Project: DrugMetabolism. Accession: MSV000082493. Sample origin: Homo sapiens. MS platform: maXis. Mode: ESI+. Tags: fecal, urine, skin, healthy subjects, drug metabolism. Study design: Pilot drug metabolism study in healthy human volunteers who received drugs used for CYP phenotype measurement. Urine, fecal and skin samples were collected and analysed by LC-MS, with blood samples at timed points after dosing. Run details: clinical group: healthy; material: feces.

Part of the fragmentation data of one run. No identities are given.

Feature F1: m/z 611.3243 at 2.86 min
{"mass_to_charge": [133.085, 135.098, 162.090, 174.113, 176.037, 177.108, 195.101, 197.031, 197.109, 225.070, 235.065, 303.167, 327.170, 337.098, 341.661, 343.182, 349.685, 390.083, 440.174, 451.229, 458.138, 469.897, 496.158, 518.240, 519.305, 541.246, 551.236, 565.314, 582.155, 603.753, 608.313, 608.832, 609.197, 609.320, 609.580, 611.320], "intensity": [313, 68, 73, 95, 90, 125, 115, 73, 81, 73, 98, 108, 76, 142, 76, 86, 81, 76, 86, 88, 76, 83, 73, 78, 81, 95, 88, 76, 108, 73, 462, 154, 83, 511, 73, 1000]}

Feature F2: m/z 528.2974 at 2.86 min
{"mass_to_charge": [141.089, 149.055, 154.061, 155.080, 180.102, 181.049, 182.053, 185.081, 199.061, 199.110, 217.140, 235.067, 284.692, 288.122, 323.123, 325.093, 328.128, 343.098, 353.176, 354.690, 376.689, 405.197, 412.328, 413.323, 414.336, 430.331, 466.161, 499.131, 508.223, 508.263, 510.291, 511.288, 525.173, 525.776, 526.279, 528.301], "intensity": [39, 44, 38, 41, 37, 1000, 165, 144, 68, 43, 39, 46, 41, 39, 39, 140, 41, 136, 69, 39, 39, 42, 75, 48, 39, 44, 59, 43, 38, 48, 411, 135, 43, 39, 55, 225]}

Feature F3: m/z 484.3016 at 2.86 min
{"mass_to_charge": [89.054, 121.062, 127.039, 146.057, 156.075, 172.131, 173.079, 180.104, 207.140, 215.141, 221.144, 225.108, 230.118, 240.112, 244.162, 245.188, 261.088, 262.078, 268.166, 287.130, 303.172, 313.055, 318.022, 329.075, 351.141, 359.157, 360.152, 366.193, 392.155, 419.192, 438.308, 443.664, 452.198, 481.228, 482.221, 484.304], "intensity": [67, 56, 52, 54, 129, 52, 58, 79, 67, 73, 54, 83, 79, 52, 69, 58, 56, 99, 58, 58, 167, 67, 73, 81, 58, 56, 113, 60, 65, 69, 73, 73, 69, 54, 75, 1000]}

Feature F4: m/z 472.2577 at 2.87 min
{"mass_to_charge": [89.053, 102.049, 133.066, 180.100, 181.037, 182.091, 209.097, 212.165, 229.156, 239.110, 247.120, 309.086, 309.108, 316.657, 319.154, 338.134, 344.191, 346.117, 347.167, 375.116, 405.135, 406.661, 442.874, 445.220, 451.164, 455.093, 456.141, 461.269, 461.772, 469.245, 469.750, 470.134, 470.194, 470.240, 470.278, 472.259], "intensity": [45, 27, 26, 29, 26, 52, 30, 33, 83, 38, 36, 33, 28, 28, 27, 26, 26, 55, 62, 40, 45, 37, 27, 29, 49, 28, 38, 30, 51, 86, 64, 50, 56, 45, 29, 1000]}

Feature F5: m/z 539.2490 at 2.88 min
{"mass_to_charge": [116.069, 180.102, 190.060, 197.121, 207.139, 208.057, 215.148, 217.059, 218.065, 235.072, 248.092, 283.158, 291.180, 337.109, 338.117, 342.128, 344.088, 345.146, 362.195, 365.147, 401.081, 412.200, 414.168, 415.171, 416.191, 423.160, 441.179, 503.216, 510.177, 514.212, 519.221, 521.249, 521.312, 537.223, 537.265, 539.245], "intensity": [57, 362, 42, 43, 49, 42, 50, 111, 45, 80, 52, 50, 75, 214, 78, 46, 45, 43, 42, 52, 53, 43, 1000, 141, 73, 55, 43, 45, 53, 47, 68, 47, 59, 119, 63, 147]}

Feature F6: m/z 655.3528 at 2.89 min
{"mass_to_charge": [89.056, 116.069, 137.175, 180.108, 188.114, 206.119, 227.782, 233.153, 244.136, 287.701, 307.855, 316.194, 331.201, 332.208, 337.107, 338.110, 339.112, 349.200, 366.114, 390.091, 401.143, 419.166, 423.155, 481.033, 512.197, 512.234, 563.617, 594.195, 610.709, 630.126, 645.366, 652.221, 652.859, 653.343, 653.830, 655.351], "intensity": [60, 57, 42, 65, 74, 65, 43, 62, 58, 48, 43, 52, 196, 55, 793, 520, 86, 43, 48, 67, 45, 51, 45, 45, 45, 45, 46, 46, 48, 57, 52, 62, 74, 70, 77, 1000]}

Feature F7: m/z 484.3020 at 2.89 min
{"mass_to_charge": [87.036, 89.056, 133.086, 144.076, 145.137, 152.073, 166.084, 178.110, 186.086, 207.081, 210.120, 216.028, 245.082, 258.045, 269.121, 303.171, 345.142, 361.141, 378.656, 380.099, 391.725, 394.288, 419.193, 421.293, 424.150, 429.173, 438.307, 439.294, 441.251, 452.364, 466.300, 481.223, 482.187, 482.308, 484.304], "intensity": [38, 124, 154, 86, 37, 50, 42, 39, 42, 41, 38, 37, 39, 46, 38, 72, 43, 50, 45, 69, 48, 37, 41, 39, 58, 45, 45, 46, 67, 45, 65, 48, 60, 60, 1000]}

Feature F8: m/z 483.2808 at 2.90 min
{"mass_to_charge": [89.060, 133.083, 149.082, 163.076, 166.087, 168.099, 177.110, 180.100, 182.075, 188.100, 197.111, 208.132, 210.120, 221.116, 221.146, 271.046, 297.109, 308.083, 345.179, 350.192, 375.192, 388.146, 392.152, 404.198, 405.168, 405.203, 408.195, 419.726, 423.166, 437.180, 466.289, 480.753, 481.130, 481.194, 481.246, 481.314], "intensity": [660, 860, 320, 300, 1000, 360, 310, 630, 310, 400, 330, 520, 540, 320, 320, 380, 310, 330, 370, 320, 390, 300, 430, 320, 390, 340, 320, 330, 310, 340, 470, 380, 330, 340, 640, 460]}

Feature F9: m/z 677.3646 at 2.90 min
{"mass_to_charge": [87.069, 133.084, 166.074, 211.020, 287.154, 299.089, 300.077, 337.102, 338.115, 365.138, 366.141, 367.079, 371.190, 399.092, 422.114, 455.064, 471.229, 479.239, 520.569, 542.301, 582.639, 592.013, 644.248, 645.254, 647.237, 657.717, 663.281, 666.865, 674.255, 674.274, 674.346, 674.831, 674.880, 675.238, 675.351, 677.364], "intensity": [68, 142, 61, 55, 52, 67, 52, 617, 52, 588, 98, 74, 52, 67, 54, 55, 87, 54, 55, 54, 61, 54, 104, 67, 70, 52, 54, 98, 81, 92, 240, 67, 129, 120, 141, 1000]}

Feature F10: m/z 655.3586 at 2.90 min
{"mass_to_charge": [89.058, 130.047, 133.083, 165.088, 177.110, 203.128, 219.164, 232.127, 236.041, 254.923, 270.125, 283.215, 303.170, 331.210, 337.104, 338.115, 339.115, 362.132, 385.108, 404.234, 427.149, 445.181, 454.146, 456.199, 489.230, 510.743, 561.712, 577.327, 604.225, 647.892, 652.263, 652.354, 652.888, 653.286, 653.357, 655.354], "intensity": [125, 70, 285, 70, 141, 77, 74, 118, 65, 67, 88, 74, 102, 239, 1000, 425, 118, 65, 63, 67, 79, 77, 63, 91, 65, 70, 102, 72, 102, 67, 88, 155, 88, 67, 72, 487]}

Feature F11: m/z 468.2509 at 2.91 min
{"mass_to_charge": [93.042, 137.051, 156.076, 166.083, 208.110, 237.088, 270.134, 271.149, 285.159, 286.147, 331.180, 342.116, 343.170, 344.072, 344.173, 345.177, 346.180, 357.665, 360.996, 361.171, 374.195, 376.279, 378.130, 384.169, 387.685, 408.179, 408.210, 436.121, 450.289, 452.221, 454.160, 455.502, 465.188, 466.192, 466.294, 468.251], "intensity": [18, 23, 72, 28, 27, 20, 34, 30, 24, 19, 21, 27, 114, 18, 627, 175, 41, 21, 18, 23, 20, 19, 23, 18, 18, 26, 24, 19, 26, 28, 21, 19, 19, 44, 107, 1000]}

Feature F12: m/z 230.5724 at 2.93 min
{"mass_to_charge": [84.078, 100.989, 105.032, 106.035, 118.976, 137.010, 143.034, 145.018, 149.058, 150.061, 159.069, 160.990, 163.026, 165.992, 179.001, 180.006, 181.033, 186.016, 197.011, 197.137, 198.019, 207.054, 211.100, 212.099, 215.024, 216.028, 225.069], "intensity": [24, 55, 1000, 118, 23, 29, 25, 124, 361, 198, 36, 155, 122, 24, 256, 36, 68, 25, 362, 30, 23, 280, 38, 40, 333, 39, 112]}

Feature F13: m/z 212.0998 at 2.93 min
{"mass_to_charge": [105.031, 149.059, 150.062], "intensity": [298, 1000, 106]}

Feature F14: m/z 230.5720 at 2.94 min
{"mass_to_charge": [89.056, 105.031, 106.036, 137.013, 145.015, 148.115, 149.058, 150.061, 151.063, 160.993, 163.026, 165.983, 166.997, 179.002, 179.030, 180.004, 180.998, 181.039, 182.038, 197.013, 198.011, 199.011, 200.100, 201.092, 204.024, 207.054, 211.025, 212.100, 215.023, 225.064, 229.053], "intensity": [43, 1000, 126, 24, 76, 23, 267, 93, 35, 202, 210, 22, 28, 318, 34, 40, 31, 66, 21, 379, 24, 23, 28, 24, 25, 262, 26, 28, 278, 115, 22]}

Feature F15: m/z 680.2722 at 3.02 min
{"mass_to_charge": [111.042, 117.082, 206.120, 208.096, 212.096, 225.099, 245.147, 278.118, 279.140, 303.117, 322.112, 331.144, 331.203, 337.105, 338.109, 341.147, 365.138, 365.195, 366.137, 367.169, 375.083, 400.181, 403.222, 404.164, 439.131, 511.195, 519.292, 530.325, 555.200, 574.990, 576.271, 633.215, 677.233, 677.330, 678.246, 678.344], "intensity": [56, 74, 65, 60, 58, 60, 87, 63, 54, 67, 257, 67, 395, 458, 116, 67, 1000, 60, 181, 76, 62, 63, 71, 58, 71, 87, 87, 62, 123, 91, 87, 62, 92, 67, 109, 141]}

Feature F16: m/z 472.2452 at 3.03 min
{"mass_to_charge": [124.073, 128.071, 133.064, 151.078, 158.073, 168.065, 175.123, 180.101, 181.099, 249.127, 255.123, 267.108, 272.138, 284.110, 291.097, 292.191, 301.080, 301.155, 303.171, 304.176, 306.188, 328.118, 341.174, 346.123, 347.161, 348.166, 381.082, 387.235, 421.508, 457.321, 465.123, 469.310, 470.195, 470.266, 470.317, 472.244], "intensity": [47, 33, 39, 43, 36, 91, 35, 1000, 76, 40, 42, 33, 35, 43, 44, 50, 36, 33, 445, 122, 42, 65, 36, 112, 697, 191, 42, 49, 40, 35, 35, 223, 78, 44, 132, 465]}

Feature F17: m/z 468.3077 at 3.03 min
{"mass_to_charge": [110.070, 168.078, 180.100, 185.094, 228.122, 234.089, 242.107, 255.092, 265.159, 289.157, 298.879, 301.154, 303.170, 304.181, 335.114, 342.656, 343.150, 347.159, 353.164, 376.160, 380.686, 391.137, 413.199, 422.303, 434.117, 434.147, 437.188, 439.122, 440.682, 445.172, 451.245, 465.179, 466.171, 466.229, 466.287, 468.308], "intensity": [45, 71, 339, 44, 45, 48, 58, 44, 50, 45, 42, 45, 253, 50, 40, 53, 48, 276, 42, 86, 50, 40, 45, 69, 45, 45, 40, 68, 40, 45, 82, 56, 56, 56, 90, 1000]}

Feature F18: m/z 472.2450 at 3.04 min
{"mass_to_charge": [108.077, 133.082, 151.074, 154.076, 157.080, 166.087, 168.072, 180.100, 181.106, 197.093, 218.094, 228.099, 232.090, 235.094, 291.167, 303.172, 304.168, 319.117, 324.141, 326.056, 334.096, 337.103, 347.160, 348.162, 352.205, 394.316, 435.096, 457.241, 460.184, 469.266, 469.304, 470.123, 470.170, 470.319, 470.738, 472.245], "intensity": [34, 39, 37, 32, 30, 52, 40, 857, 194, 31, 30, 31, 44, 41, 52, 1000, 51, 31, 85, 40, 31, 32, 973, 282, 31, 32, 41, 36, 32, 39, 175, 35, 42, 34, 40, 925]}

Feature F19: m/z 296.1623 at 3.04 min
{"mass_to_charge": [106.059, 110.055, 124.073, 125.081, 126.087, 148.003, 157.014, 159.073, 163.091, 164.071, 173.094, 180.103, 182.106, 192.105, 197.004, 216.112, 225.060, 237.135, 257.023, 263.166, 271.137, 273.157, 277.156, 277.225, 279.087, 283.152, 284.026, 285.057, 294.180, 296.162], "intensity": [90, 123, 1000, 632, 316, 81, 68, 74, 126, 152, 90, 94, 84, 87, 94, 71, 100, 74, 94, 74, 71, 87, 81, 71, 81, 71, 74, 77, 142, 742]}

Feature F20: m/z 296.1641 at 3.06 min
{"mass_to_charge": [84.077, 124.032, 124.073, 125.082, 126.064, 126.088, 127.097, 143.105, 163.125, 164.073, 180.067, 180.100, 181.105, 196.097, 198.113, 204.037, 213.168, 226.137, 235.137, 237.148, 241.160, 255.145, 260.055, 263.121, 266.068, 266.144, 269.134, 270.141, 278.070, 283.149, 284.153, 285.162, 286.064, 286.165, 291.170, 296.165], "intensity": [58, 48, 652, 938, 46, 500, 48, 50, 58, 84, 46, 54, 68, 80, 56, 76, 50, 54, 72, 46, 54, 46, 54, 56, 62, 72, 78, 54, 50, 74, 68, 146, 48, 116, 80, 1000]}

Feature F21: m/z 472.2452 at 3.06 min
{"mass_to_charge": [131.080, 137.056, 156.070, 157.062, 163.075, 166.084, 180.101, 181.104, 208.134, 210.151, 216.046, 220.939, 265.140, 303.169, 304.170, 310.237, 316.126, 342.118, 347.161, 348.166, 349.157, 379.115, 383.255, 405.039, 425.054, 426.197, 438.129, 445.243, 453.216, 456.283, 469.245, 469.305, 470.221, 470.267, 470.314, 472.242], "intensity": [89, 75, 75, 86, 92, 81, 965, 147, 164, 81, 75, 78, 89, 530, 75, 92, 86, 78, 1000, 176, 144, 72, 72, 89, 75, 86, 78, 75, 75, 75, 104, 107, 158, 75, 104, 605]}

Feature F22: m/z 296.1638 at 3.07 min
{"mass_to_charge": [83.083, 110.054, 118.058, 124.074, 125.080, 126.064, 126.086, 167.107, 180.101, 195.151, 199.064, 207.151, 225.117, 226.110, 228.131, 233.150, 241.079, 254.089, 260.175, 261.137, 266.108, 271.140, 278.219, 279.086, 279.158, 282.136, 283.148, 285.162, 286.159, 287.144, 296.164], "intensity": [81, 78, 51, 954, 1000, 44, 308, 50, 42, 50, 44, 48, 83, 65, 57, 46, 41, 46, 41, 46, 57, 44, 44, 44, 51, 42, 92, 127, 60, 48, 366]}

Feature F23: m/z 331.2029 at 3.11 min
{"mass_to_charge": [121.063, 124.073, 125.097, 137.090, 147.102, 149.058, 150.059, 151.081, 157.084, 159.078, 160.050, 165.088, 178.032, 182.094, 190.118, 192.101, 204.098, 206.118, 207.126, 208.134, 209.140, 210.131, 216.152, 233.156, 254.084, 268.104, 269.101, 307.104, 312.146, 315.071, 315.121, 319.014, 319.153, 323.096, 328.168, 331.201], "intensity": [62, 62, 56, 58, 58, 1000, 156, 58, 98, 49, 56, 60, 58, 56, 44, 78, 67, 542, 153, 795, 289, 56, 64, 80, 44, 56, 73, 104, 58, 51, 78, 56, 49, 49, 80, 511]}

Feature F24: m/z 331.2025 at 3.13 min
{"mass_to_charge": [105.035, 128.050, 131.094, 134.094, 143.104, 144.135, 148.111, 149.057, 150.068, 157.105, 172.073, 178.099, 183.052, 192.102, 202.137, 206.119, 207.125, 208.132, 209.140, 219.043, 245.023, 245.130, 251.076, 255.106, 259.143, 272.128, 275.206, 303.000, 306.056, 311.093, 313.924, 315.139, 321.908, 322.156, 327.206, 329.098], "intensity": [70, 64, 85, 58, 85, 67, 73, 1000, 58, 76, 61, 64, 70, 142, 70, 673, 288, 630, 206, 73, 61, 73, 73, 73, 67, 61, 64, 88, 97, 97, 58, 64, 70, 70, 58, 70]}

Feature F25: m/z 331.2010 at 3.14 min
{"mass_to_charge": [81.069, 102.053, 123.047, 124.072, 127.106, 136.039, 139.014, 149.008, 149.059, 150.068, 151.145, 153.049, 156.930, 168.965, 171.009, 177.054, 180.075, 180.103, 186.145, 192.102, 194.114, 196.130, 208.122, 211.091, 235.144, 240.100, 241.061, 270.169, 275.199, 291.078, 291.152, 296.171, 302.152, 313.161, 329.088, 331.202], "intensity": [79, 122, 63, 122, 89, 66, 56, 96, 1000, 93, 66, 76, 70, 60, 63, 83, 89, 79, 63, 56, 83, 83, 268, 60, 129, 83, 93, 156, 63, 66, 60, 66, 70, 93, 76, 255]}

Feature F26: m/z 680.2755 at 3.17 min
{"mass_to_charge": [206.118, 207.125, 208.135, 209.138, 232.135, 244.133, 246.150, 276.134, 278.123, 279.127, 280.122, 291.170, 305.134, 322.113, 323.119, 329.187, 330.192, 331.203, 332.206, 333.213, 337.112, 338.118, 365.136, 365.187, 366.141, 366.195, 402.197, 403.205, 445.178, 447.197, 448.193, 511.198, 512.207, 555.188, 556.184, 680.278], "intensity": [165, 55, 107, 34, 45, 23, 23, 38, 252, 42, 28, 28, 40, 344, 115, 226, 55, 1000, 211, 33, 178, 46, 330, 36, 37, 26, 34, 82, 55, 161, 62, 90, 40, 188, 60, 227]}

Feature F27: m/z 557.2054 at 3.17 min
{"mass_to_charge": [145.824, 146.047, 163.089, 184.044, 184.067, 208.134, 208.214, 208.259, 209.130, 215.060, 218.125, 234.080, 258.107, 264.102, 280.136, 284.087, 287.117, 303.171, 306.054, 311.216, 324.130, 325.133, 326.126, 329.160, 353.187, 387.130, 435.137, 461.760, 471.150, 475.704, 486.543, 511.175, 511.287, 554.333, 555.259, 555.308], "intensity": [46, 45, 45, 45, 43, 1000, 56, 46, 67, 48, 40, 54, 53, 43, 99, 46, 46, 61, 42, 40, 390, 88, 54, 42, 42, 56, 48, 42, 45, 57, 46, 54, 67, 120, 42, 64]}

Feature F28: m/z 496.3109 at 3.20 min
{"mass_to_charge": [121.058, 123.057, 161.085, 200.087, 215.143, 217.086, 226.177, 245.043, 250.799, 265.063, 286.107, 289.150, 300.152, 304.170, 305.064, 318.166, 330.198, 334.206, 336.162, 368.157, 373.159, 385.122, 385.175, 397.155, 398.341, 409.215, 414.183, 416.307, 416.350, 452.265, 452.685, 457.732, 462.265, 494.225, 494.274, 496.313], "intensity": [125, 70, 73, 96, 79, 93, 76, 85, 102, 70, 85, 73, 117, 70, 105, 87, 82, 79, 79, 87, 90, 85, 70, 73, 204, 96, 93, 120, 157, 70, 70, 82, 105, 82, 105, 1000]}

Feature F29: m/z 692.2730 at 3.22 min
{"mass_to_charge": [137.058, 180.105, 183.097, 197.115, 303.134, 303.173, 304.176, 307.193, 315.122, 337.107, 355.176, 367.231, 383.147, 383.206, 393.160, 400.192, 410.166, 429.143, 490.659, 509.264, 525.164, 552.826, 553.135, 564.953, 572.074, 590.704, 618.321, 643.156, 660.241, 665.737, 667.839, 672.810, 680.056, 682.312, 689.283, 689.415], "intensity": [74, 424, 80, 95, 77, 1000, 359, 80, 80, 116, 95, 101, 77, 92, 77, 83, 77, 104, 80, 77, 89, 83, 104, 86, 104, 83, 92, 86, 119, 89, 92, 77, 89, 107, 98, 89]}

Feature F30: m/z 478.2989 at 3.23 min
{"mass_to_charge": [84.081, 99.982, 141.088, 164.112, 182.078, 226.101, 233.090, 247.168, 264.165, 267.156, 269.078, 273.101, 303.169, 314.102, 332.291, 336.235, 359.158, 362.212, 367.069, 371.236, 379.180, 380.334, 381.336, 398.345, 399.344, 404.092, 407.049, 417.661, 458.161, 475.236, 475.352, 475.666, 476.187, 476.226, 476.299, 478.301], "intensity": [17, 18, 17, 19, 17, 21, 17, 17, 16, 26, 17, 19, 24, 19, 17, 17, 19, 17, 20, 16, 18, 359, 201, 99, 66, 20, 23, 23, 25, 18, 22, 43, 25, 27, 26, 1000]}

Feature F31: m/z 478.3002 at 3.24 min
{"mass_to_charge": [95.082, 99.076, 150.056, 155.103, 166.006, 170.078, 170.165, 176.074, 191.063, 200.011, 233.130, 239.054, 285.204, 297.122, 310.187, 312.068, 312.181, 317.156, 320.660, 323.041, 338.109, 380.334, 381.341, 388.240, 398.343, 399.192, 409.008, 423.979, 436.993, 457.285, 460.233, 461.283, 462.294, 475.203, 475.651, 478.295], "intensity": [74, 82, 79, 76, 68, 68, 97, 76, 74, 85, 71, 91, 76, 144, 100, 112, 71, 68, 121, 74, 100, 526, 162, 88, 194, 88, 103, 88, 71, 71, 126, 74, 74, 76, 94, 1000]}

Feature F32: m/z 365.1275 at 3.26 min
{"mass_to_charge": [123.068, 141.083, 142.053, 143.066, 147.051, 149.054, 160.991, 179.085, 188.145, 229.941, 243.102, 249.138, 254.921, 255.093, 257.064, 261.115, 271.135, 282.164, 285.072, 293.098, 293.227, 294.156, 304.235, 305.091, 307.181, 310.211, 319.183, 331.205, 334.118, 336.226, 345.002, 345.092, 349.221, 350.693, 363.234, 363.296], "intensity": [647, 677, 795, 765, 706, 971, 677, 795, 941, 559, 618, 883, 647, 706, 647, 618, 677, 795, 795, 941, 971, 677, 618, 559, 706, 1000, 883, 647, 706, 824, 588, 677, 530, 677, 912, 647]}

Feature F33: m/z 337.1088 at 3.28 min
{"mass_to_charge": [85.059, 130.063, 155.099, 165.090, 172.044, 200.002, 203.035, 212.130, 247.167, 271.100, 273.150, 275.152, 278.187, 284.042, 293.051, 294.130, 298.066, 307.189, 313.052, 328.695, 332.984, 335.182, 337.106], "intensity": [6, 6, 6, 6, 8, 7, 6, 7, 9, 6, 7, 7, 5, 8, 10, 8, 5, 7, 5, 5, 7, 116, 1000]}

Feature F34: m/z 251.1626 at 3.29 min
{"mass_to_charge": [81.068, 83.078, 101.097, 133.962, 156.977, 181.081, 185.052, 189.048, 193.038, 193.989, 194.943, 197.143, 234.125, 235.132, 251.160], "intensity": [60, 79, 62, 65, 62, 55, 55, 60, 50, 79, 47, 47, 60, 69, 1000]}

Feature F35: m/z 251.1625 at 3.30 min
{"mass_to_charge": [95.048, 115.950, 176.078, 180.949, 197.088, 209.109, 229.069, 233.176, 238.949, 251.163], "intensity": [70, 51, 59, 45, 59, 96, 62, 56, 56, 1000]}

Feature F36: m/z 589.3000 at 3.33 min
{"mass_to_charge": [151.086, 183.068, 225.049, 255.165, 261.085, 261.110, 289.159, 301.166, 333.191, 346.200, 347.128, 348.214, 349.214, 363.176, 374.188, 392.219, 406.216, 410.209, 421.233, 422.244, 446.090, 447.208, 464.220, 465.226, 466.247, 467.252, 486.048, 496.560, 514.113, 529.214, 530.259, 550.146, 583.593, 586.221, 587.278, 589.304], "intensity": [46, 41, 41, 41, 46, 44, 52, 46, 68, 61, 46, 92, 54, 44, 58, 43, 86, 46, 54, 73, 41, 55, 583, 446, 142, 41, 43, 43, 41, 41, 51, 69, 41, 43, 86, 1000]}

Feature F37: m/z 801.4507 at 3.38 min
{"mass_to_charge": [121.093, 149.129, 163.084, 180.108, 257.132, 261.109, 269.037, 291.169, 292.174, 295.089, 303.173, 304.169, 331.004, 343.035, 353.235, 356.128, 374.210, 375.204, 386.211, 387.214, 388.213, 441.155, 445.161, 469.156, 487.314, 499.292, 500.290, 501.300, 511.292, 512.290, 548.000, 594.336, 623.184, 711.880, 722.943, 799.572], "intensity": [69, 73, 69, 147, 73, 80, 71, 127, 86, 78, 532, 108, 69, 73, 112, 97, 399, 84, 75, 256, 106, 75, 71, 69, 114, 795, 188, 95, 1000, 297, 71, 82, 88, 82, 108, 108]}

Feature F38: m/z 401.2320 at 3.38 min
{"mass_to_charge": [134.090, 138.083, 148.118, 166.084, 168.101, 179.091, 180.102, 181.102, 192.104, 195.101, 227.119, 238.148, 254.154, 257.133, 261.110, 262.101, 276.150, 277.146, 291.177, 292.179, 296.101, 303.170, 304.178, 313.194, 329.185, 338.688, 339.197, 339.691, 359.116, 374.211, 375.196, 381.311, 385.195, 387.212, 388.222, 399.317], "intensity": [69, 78, 91, 552, 89, 65, 1000, 190, 89, 87, 100, 74, 216, 125, 80, 65, 723, 63, 251, 158, 78, 567, 203, 95, 91, 104, 132, 78, 65, 368, 97, 80, 82, 584, 158, 130]}

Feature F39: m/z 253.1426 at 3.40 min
{"mass_to_charge": [105.030, 143.063, 163.075, 173.061, 175.113, 181.020, 205.081, 207.070, 218.159, 231.993, 240.119, 249.005, 253.142], "intensity": [187, 84, 130, 107, 57, 67, 77, 84, 67, 87, 74, 124, 1000]}

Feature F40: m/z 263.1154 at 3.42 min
{"mass_to_charge": [261.110, 263.116], "intensity": [1000, 305]}
